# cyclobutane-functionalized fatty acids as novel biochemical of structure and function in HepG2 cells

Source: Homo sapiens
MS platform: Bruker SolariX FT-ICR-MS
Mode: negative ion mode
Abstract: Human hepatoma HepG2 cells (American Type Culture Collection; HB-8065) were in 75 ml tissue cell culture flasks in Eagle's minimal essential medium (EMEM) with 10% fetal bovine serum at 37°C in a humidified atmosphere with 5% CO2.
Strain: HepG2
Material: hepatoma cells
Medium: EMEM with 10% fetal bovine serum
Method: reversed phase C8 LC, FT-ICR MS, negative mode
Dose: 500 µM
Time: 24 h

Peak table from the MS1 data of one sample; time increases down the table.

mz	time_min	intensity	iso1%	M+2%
1513.023	26.49	1.3e5	-	-
986.684	26.49	1.2e5	-	-
148.515	26.50	1.2e5	-	-
716.466	26.50	1.1e5	-	-
805.515	26.50	1.1e5	-	-
747.577	26.50	9.7e4	-	-
344.258	26.50	8.3e4	-	-
335.585	26.50	6.5e4	-	-
784.493	26.52	1.2e5	75	-
960.670	26.52	9.8e4	-	-
748.535	26.53	1.0e5	-	-
792.516	26.56	1.3e5	-	-
358.258	26.56	8.2e4	-	-
262.859	26.56	6.0e4	-	-
667.539	26.58	9.3e4	-	-
1477.034	26.59	1.2e5	-	-
829.559	26.59	1.1e5	-	-
248.191	26.59	8.7e4	-	-
756.529	26.61	1.3e5	-	-
264.195	26.61	8.4e4	-	-
790.518	26.64	1.2e5	-	-
258.186	26.64	8.5e4	-	-
774.529	26.70	1.3e5	-	-
981.098	26.70	1.1e5	-	-
829.559	26.71	9.3e4	-	-
1421.076	26.74	1.2e5	-	-
834.506	26.74	8.2e4	-	-
1009.693	26.76	1.1e5	-	-
358.792	26.76	9.7e4	-	-
1420.074	26.76	8.8e4	-	-
735.545	26.77	1.0e5	-	-
1022.695	26.79	1.3e5	-	-
1182.731	26.79	8.6e4	-	-
828.540	26.82	9.1e4	-	-
729.509	26.82	7.4e4	-	-
650.597	26.83	9.0e4	-	-
993.699	26.86	1.1e5	-	-
1498.008	26.86	1.0e5	-	-
774.491	26.92	1.1e5	-	-
731.567	26.94	8.1e4	-	-
